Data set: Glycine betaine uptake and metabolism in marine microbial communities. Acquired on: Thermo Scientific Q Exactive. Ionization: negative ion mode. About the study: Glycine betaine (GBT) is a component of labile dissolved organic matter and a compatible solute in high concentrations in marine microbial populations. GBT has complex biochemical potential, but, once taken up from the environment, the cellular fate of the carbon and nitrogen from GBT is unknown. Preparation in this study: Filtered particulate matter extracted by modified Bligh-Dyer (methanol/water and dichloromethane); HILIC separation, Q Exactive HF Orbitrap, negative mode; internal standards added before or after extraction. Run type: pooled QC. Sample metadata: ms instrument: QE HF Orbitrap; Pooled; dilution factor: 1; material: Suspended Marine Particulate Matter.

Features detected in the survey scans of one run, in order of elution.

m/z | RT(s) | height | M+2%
87.008 | 246 | 1.2e5 | -
131.070 | 246 | 1.0e5 | -
102.055 | 247 | 1.1e5 | -
129.055 | 247 | 9.1e4 | -
114.935 | 248 | 6.5e5 | -
134.035 | 248 | 3.5e5 | -
61.008 | 248 | 1.8e5 | -
60.974 | 248 | 1.4e5 | -
120.056 | 249 | 8.6e5 | -
130.040 | 249 | 8.4e5 | -
145.051 | 249 | 7.2e5 | -
105.045 | 249 | 7.0e5 | -
157.051 | 249 | 6.4e5 | -
133.051 | 249 | 6.3e5 | -
171.067 | 249 | 5.8e5 | -
118.040 | 249 | 5.4e5 | -
159.067 | 249 | 4.7e5 | -
147.067 | 249 | 3.6e5 | -
144.056 | 249 | 2.9e5 | -
189.078 | 249 | 2.7e5 | -
149.046 | 249 | 2.1e5 | -
61.998 | 249 | 1.6e5 | -
72.008 | 249 | 1.5e5 | -
101.060 | 251 | 2.9e5 | -
114.935 | 253 | 6.3e5 | -
61.003 | 253 | 4.1e5 | -
68.013 | 253 | 5.7e5 | -
136.051 | 253 | 5.5e5 | -
82.029 | 253 | 5.3e5 | -
81.045 | 253 | 4.9e5 | -
123.055 | 253 | 4.6e5 | -
121.051 | 253 | 4.1e5 | -
99.019 | 253 | 3.3e5 | -
107.024 | 253 | 2.4e5 | -
100.039 | 253 | 1.3e5 | -
141.000 | 254 | 1.3e5 | -
134.894 | 254 | 1.3e5 | -
89.023 | 254 | 1.1e5 | -
73.028 | 256 | 5.1e5 | -
96.959 | 257 | 5.5e5 | -
336.327 | 257 | 1.2e5 | -
96.976 | 258 | 1.4e5 | -
114.935 | 260 | 7.4e5 | -
210.059 | 260 | 3.0e5 | -
128.009 | 262 | 8.1e4 | -
92.024 | 264 | 4.8e5 | -
68.013 | 264 | 4.0e5 | -
61.027 | 264 | 3.1e5 | -
186.078 | 264 | 2.7e5 | -
110.035 | 264 | 2.5e5 | -
107.024 | 264 | 1.8e5 | -
61.991 | 264 | 1.6e5 | -
87.008 | 264 | 1.2e5 | -
72.992 | 264 | 1.2e5 | -
80.916 | 264 | 8.5e4 | -
61.036 | 265 | 3.0e5 | -
111.055 | 265 | 2.4e5 | -
138.066 | 265 | 2.0e5 | -
175.062 | 265 | 2.0e5 | -
157.012 | 265 | 1.1e5 | -
80.011 | 266 | 1.8e5 | -
91.021 | 267 | 3.6e5 | -
227.844 | 267 | 2.0e5 | -
99.925 | 267 | 9.4e4 | -
61.115 | 268 | 8.0e5 | -
102.055 | 268 | 1.2e5 | -
129.055 | 268 | 1.0e5 | -
180.090 | 268 | 2.6e5 | -
117.018 | 268 | 1.1e5 | -
61.017 | 269 | 6.2e5 | -
180.093 | 270 | 5.1e5 | -
178.080 | 270 | 3.1e5 | -
336.327 | 272 | 1.5e5 | -
116.933 | 273 | 4.5e5 | -
239.140 | 273 | 1.2e5 | -
239.113 | 273 | 9.4e4 | -
60.978 | 274 | 2.0e5 | -
63.999 | 274 | 1.6e5 | -
100.039 | 274 | 9.8e4 | -
114.935 | 275 | 7.9e5 | -
61.037 | 275 | 2.0e5 | -
122.966 | 276 | 1.2e5 | -
105.045 | 277 | 6.7e5 | -
92.024 | 277 | 6.4e5 | -
131.035 | 277 | 5.1e5 | -
150.066 | 277 | 5.1e5 | -
121.051 | 277 | 5.1e5 | -
133.051 | 277 | 5.0e5 | -
130.040 | 277 | 5.0e5 | -
148.051 | 277 | 4.6e5 | -
171.067 | 277 | 4.6e5 | -
118.040 | 277 | 4.3e5 | -
134.035 | 277 | 4.1e5 | -
147.067 | 277 | 3.5e5 | -
122.035 | 277 | 2.5e5 | -
188.939 | 277 | 1.3e5 | -
135.097 | 277 | 1.2e5 | -
102.055 | 277 | 1.2e5 | -
87.019 | 277 | 9.1e4 | -
129.060 | 278 | 9.6e4 | -
227.201 | 279 | 2.0e5 | -
72.008 | 279 | 1.3e5 | -
228.932 | 280 | 1.3e5 | -
123.901 | 282 | 1.7e5 | -
138.019 | 282 | 1.1e5 | -
171.102 | 282 | 9.1e4 | -
92.024 | 283 | 8.9e5 | -
82.029 | 283 | 7.2e5 | -
136.051 | 283 | 7.1e5 | -
133.051 | 283 | 6.2e5 | -
123.055 | 283 | 5.8e5 | -
110.035 | 283 | 5.6e5 | -
81.045 | 283 | 5.5e5 | -
105.045 | 283 | 5.4e5 | -
163.062 | 283 | 4.8e5 | -
159.067 | 283 | 4.6e5 | -
95.024 | 283 | 4.4e5 | -
194.905 | 283 | 3.9e5 | -
124.051 | 283 | 3.8e5 | -
108.056 | 283 | 2.3e5 | -
96.008 | 283 | 1.8e5 | -
74.023 | 283 | 1.7e5 | -
80.916 | 283 | 1.2e5 | -
129.055 | 286 | 8.6e4 | -
87.008 | 287 | 1.6e5 | -
239.106 | 288 | 1.4e5 | -
87.019 | 288 | 1.2e5 | -
157.051 | 291 | 3.8e5 | -
99.019 | 291 | 3.5e5 | -
61.027 | 291 | 2.7e5 | -
189.078 | 291 | 7.7e4 | -
117.018 | 292 | 1.1e5 | -
96.959 | 294 | 1.6e5 | -
74.990 | 295 | 2.6e5 | -
61.017 | 296 | 7.6e5 | -
227.842 | 297 | 2.2e5 | -
96.976 | 298 | 1.4e5 | -
130.040 | 298 | 6.6e5 | -
120.056 | 298 | 5.8e5 | -
121.051 | 298 | 5.1e5 | -
171.067 | 298 | 4.6e5 | -
95.983 | 299 | 3.6e5 | -
154.087 | 299 | 1.6e5 | -
183.974 | 300 | 8.4e5 | -
100.039 | 300 | 1.2e5 | -
140.985 | 302 | 1.5e5 | -
123.901 | 302 | 1.0e5 | -
281.248 | 302 | 9.5e4 | -
61.036 | 303 | 2.9e5 | -
114.019 | 303 | 2.1e5 | -
87.008 | 304 | 1.2e5 | -
141.000 | 304 | 9.5e4 | -
213.073 | 306 | 1.8e5 | -
117.018 | 308 | 1.2e5 | -
325.184 | 309 | 1.4e5 | -
239.106 | 309 | 8.9e4 | -
87.019 | 309 | 8.7e4 | -
227.838 | 310 | 2.1e5 | -
228.932 | 310 | 1.2e5 | -
82.040 | 311 | 8.2e5 | -
145.051 | 311 | 7.5e5 | -
111.055 | 311 | 4.5e5 | -
82.029 | 311 | 4.4e5 | -
68.013 | 311 | 3.5e5 | -
110.035 | 311 | 2.8e5 | -
124.051 | 311 | 2.6e5 | -
107.024 | 311 | 2.4e5 | -
159.067 | 311 | 2.4e5 | -
147.067 | 311 | 2.1e5 | -
65.997 | 311 | 2.1e5 | -
138.066 | 311 | 2.0e5 | -
144.056 | 311 | 2.0e5 | -
122.035 | 311 | 2.0e5 | -
96.056 | 311 | 1.7e5 | -
162.066 | 311 | 1.6e5 | -
111.019 | 311 | 1.3e5 | -
172.062 | 311 | 1.3e5 | -
146.071 | 311 | 1.2e5 | -
140.985 | 311 | 1.0e5 | -
129.055 | 312 | 1.0e5 | -
134.894 | 312 | 9.8e4 | -
60.981 | 313 | 3.0e5 | -
157.051 | 313 | 2.5e5 | -
175.062 | 313 | 1.4e5 | -
189.077 | 313 | 9.1e4 | -
131.035 | 314 | 2.5e5 | -
122.966 | 314 | 1.2e5 | -
61.027 | 315 | 3.3e5 | -
138.019 | 315 | 1.4e5 | -
128.034 | 317 | 8.0e4 | -
94.029 | 318 | 1.8e5 | -
214.080 | 319 | 1.8e5 | -
99.925 | 319 | 1.2e5 | -
128.009 | 319 | 1.0e5 | -
261.096 | 320 | 3.8e5 | -
114.935 | 321 | 7.8e5 | -
162.959 | 321 | 1.7e5 | -
102.055 | 321 | 1.5e5 | -
61.017 | 324 | 7.4e5 | -
137.044 | 325 | 2.7e5 | -
60.870 | 326 | 4.5e5 | -
214.080 | 326 | 1.8e5 | -
188.093 | 328 | 7.6e4 | -
199.036 | 329 | 1.8e5 | -
114.019 | 329 | 1.5e5 | -
135.043 | 329 | 1.0e5 | -
65.997 | 330 | 2.8e5 | -
172.957 | 330 | 1.6e5 | -
72.008 | 330 | 1.4e5 | -
111.019 | 330 | 1.3e5 | -
74.023 | 330 | 1.2e5 | -
132.056 | 331 | 8.5e5 | -
65.013 | 331 | 7.0e5 | -
92.024 | 331 | 6.7e5 | -
121.051 | 331 | 6.6e5 | -
145.051 | 331 | 5.5e5 | -
60.870 | 331 | 5.5e5 | -
163.062 | 331 | 5.1e5 | -
120.056 | 331 | 5.1e5 | -
136.051 | 331 | 4.5e5 | -
148.051 | 331 | 4.1e5 | -
150.066 | 331 | 4.1e5 | -
68.013 | 331 | 4.1e5 | -
81.045 | 331 | 4.1e5 | -
111.055 | 331 | 3.6e5 | -
159.067 | 331 | 3.5e5 | -
110.035 | 331 | 3.5e5 | -
177.077 | 331 | 3.2e5 | -
123.055 | 331 | 3.1e5 | -
157.051 | 331 | 2.8e5 | -
173.082 | 331 | 2.8e5 | -
186.078 | 331 | 2.8e5 | -
175.062 | 331 | 2.8e5 | -
122.035 | 331 | 2.7e5 | -
95.024 | 331 | 2.7e5 | -
138.066 | 331 | 2.6e5 | -
124.051 | 331 | 2.6e5 | -
162.066 | 331 | 2.4e5 | -
107.024 | 331 | 2.2e5 | -
172.062 | 331 | 2.2e5 | -
108.056 | 331 | 2.1e5 | -
99.019 | 331 | 1.8e5 | -
97.040 | 331 | 1.3e5 | -
130.040 | 332 | 4.5e5 | -
133.051 | 332 | 4.3e5 | -
118.040 | 332 | 3.1e5 | -
198.078 | 332 | 2.5e5 | -
149.046 | 332 | 2.1e5 | -
228.932 | 332 | 2.0e5 | -
108.019 | 332 | 1.8e5 | -
96.056 | 332 | 1.7e5 | -
281.249 | 332 | 1.5e5 | -
154.087 | 333 | 1.7e5 | -
239.140 | 334 | 1.6e5 | -
171.102 | 334 | 1.4e5 | -
105.045 | 335 | 4.5e5 | -
171.067 | 335 | 3.9e5 | -
131.035 | 335 | 2.9e5 | -
146.071 | 335 | 1.8e5 | -
174.078 | 335 | 1.4e5 | -
199.037 | 335 | 1.3e5 | -
239.106 | 335 | 1.2e5 | -
82.040 | 336 | 8.1e5 | -
87.008 | 336 | 1.5e5 | -
123.901 | 337 | 1.4e5 | -
336.327 | 338 | 1.4e5 | -
76.969 | 339 | 4.4e5 | -
115.075 | 339 | 4.2e5 | -
239.113 | 339 | 1.0e5 | -
115.003 | 339 | 9.0e4 | -
124.990 | 340 | 1.9e5 | -
91.039 | 341 | 1.3e5 | -
80.916 | 341 | 1.0e5 | -
87.019 | 341 | 9.7e4 | -
135.944 | 342 | 3.8e5 | -
188.939 | 342 | 1.8e5 | -
80.011 | 343 | 1.7e5 | -
122.966 | 344 | 1.3e5 | -
175.062 | 345 | 2.3e5 | -
227.833 | 345 | 2.0e5 | -
172.062 | 345 | 1.6e5 | -
174.078 | 345 | 1.1e5 | -
163.062 | 346 | 4.2e5 | -
121.051 | 346 | 4.0e5 | -
136.051 | 346 | 3.4e5 | -
138.066 | 346 | 1.8e5 | -
99.925 | 346 | 1.1e5 | -
60.869 | 347 | 7.3e5 | -
137.940 | 347 | 1.7e5 | -
74.023 | 347 | 1.2e5 | -
117.018 | 347 | 1.1e5 | -
133.051 | 348 | 4.2e5 | -
61.027 | 348 | 2.6e5 | -
198.078 | 348 | 2.5e5 | -
189.078 | 348 | 2.3e5 | -
135.067 | 348 | 1.7e5 | -
108.056 | 348 | 1.7e5 | -
96.056 | 348 | 1.4e5 | -
96.976 | 348 | 1.8e5 | -
72.008 | 349 | 1.4e5 | -
141.000 | 349 | 7.1e4 | -
172.007 | 350 | 5.1e5 | -
102.055 | 350 | 1.3e5 | -
138.019 | 350 | 1.0e5 | -
222.970 | 352 | 8.1e4 | -
120.056 | 353 | 7.6e5 | -
145.051 | 353 | 7.0e5 | -
171.067 | 353 | 6.4e5 | -
130.040 | 353 | 6.2e5 | -
121.051 | 353 | 5.9e5 | -
157.051 | 353 | 5.4e5 | -
131.035 | 353 | 5.1e5 | -
147.067 | 353 | 4.5e5 | -
148.051 | 353 | 3.8e5 | -
173.083 | 353 | 2.8e5 | -
126.997 | 353 | 2.7e5 | -
239.106 | 353 | 1.7e5 | -
238.128 | 353 | 8.4e4 | -
311.169 | 355 | 1.9e5 | -
61.027 | 356 | 2.9e5 | -
239.113 | 356 | 8.7e4 | -
65.013 | 357 | 7.9e5 | -
92.024 | 357 | 6.6e5 | -
126.997 | 357 | 3.7e5 | -
110.035 | 357 | 3.6e5 | -
177.077 | 357 | 2.9e5 | -
162.066 | 357 | 2.8e5 | -
227.836 | 358 | 1.7e5 | -
164.071 | 358 | 1.6e5 | -
60.958 | 359 | 2.0e5 | -
208.061 | 360 | 8.9e4 | -
114.935 | 361 | 7.2e5 | -
61.115 | 362 | 7.7e5 | -
60.870 | 362 | 6.9e5 | -
111.019 | 362 | 2.0e5 | -
243.062 | 363 | 1.2e5 | -
144.957 | 363 | 1.1e5 | -
125.990 | 363 | 1.1e5 | -
227.831 | 364 | 2.0e5 | -
117.018 | 364 | 1.2e5 | -
121.051 | 365 | 6.4e5 | -
120.056 | 365 | 5.7e5 | -
171.067 | 365 | 5.2e5 | -
118.040 | 365 | 5.1e5 | -
157.051 | 365 | 4.8e5 | -
177.077 | 365 | 2.5e5 | -
101.023 | 365 | 1.1e5 | -
188.093 | 365 | 9.6e4 | -
100.039 | 366 | 7.4e4 | -
228.070 | 367 | 1.1e5 | -
114.935 | 368 | 8.2e5 | -
325.185 | 368 | 1.3e5 | -
61.009 | 368 | 1.3e5 | -
68.013 | 369 | 8.1e5 | -
120.056 | 369 | 7.6e5 | -
82.029 | 369 | 7.4e5 | -
65.997 | 369 | 5.8e5 | -
136.051 | 369 | 5.2e5 | -
134.035 | 369 | 4.9e5 | -
110.035 | 369 | 4.8e5 | -
186.078 | 369 | 4.8e5 | -
159.067 | 369 | 4.6e5 | -
123.055 | 369 | 4.5e5 | -
163.062 | 369 | 4.5e5 | -
81.045 | 369 | 4.4e5 | -
99.019 | 369 | 4.3e5 | -
111.055 | 369 | 4.2e5 | -
95.024 | 369 | 3.8e5 | -
124.051 | 369 | 3.3e5 | -
150.066 | 369 | 3.3e5 | -
122.035 | 369 | 3.1e5 | -
96.056 | 369 | 2.8e5 | -
138.066 | 369 | 2.8e5 | -
125.994 | 369 | 2.3e5 | -
149.046 | 369 | 2.2e5 | -
173.082 | 369 | 2.1e5 | -
280.264 | 369 | 7.0e4 | -
79.956 | 370 | 2.0e5 | -
92.049 | 370 | 1.6e5 | -
61.017 | 371 | 8.6e5 | -
115.039 | 371 | 1.4e5 | -
214.081 | 373 | 1.6e5 | -
126.997 | 374 | 8.4e5 | -
139.058 | 374 | 6.0e5 | -
126.986 | 374 | 4.4e5 | -
96.969 | 374 | 1.0e5 | -
61.003 | 375 | 2.1e5 | -
122.975 | 376 | 7.0e4 | -
106.980 | 377 | 1.5e5 | -
122.035 | 377 | 1.3e5 | -
117.018 | 377 | 8.3e4 | -
61.005 | 378 | 2.5e5 | -
60.869 | 379 | 4.4e5 | -
157.051 | 379 | 3.2e5 | -
61.004 | 379 | 2.4e5 | -
164.034 | 379 | 1.7e5 | -
144.056 | 379 | 1.6e5 | -
172.062 | 379 | 1.3e5 | -
239.106 | 379 | 9.4e4 | -
169.097 | 380 | 7.4e4 | -
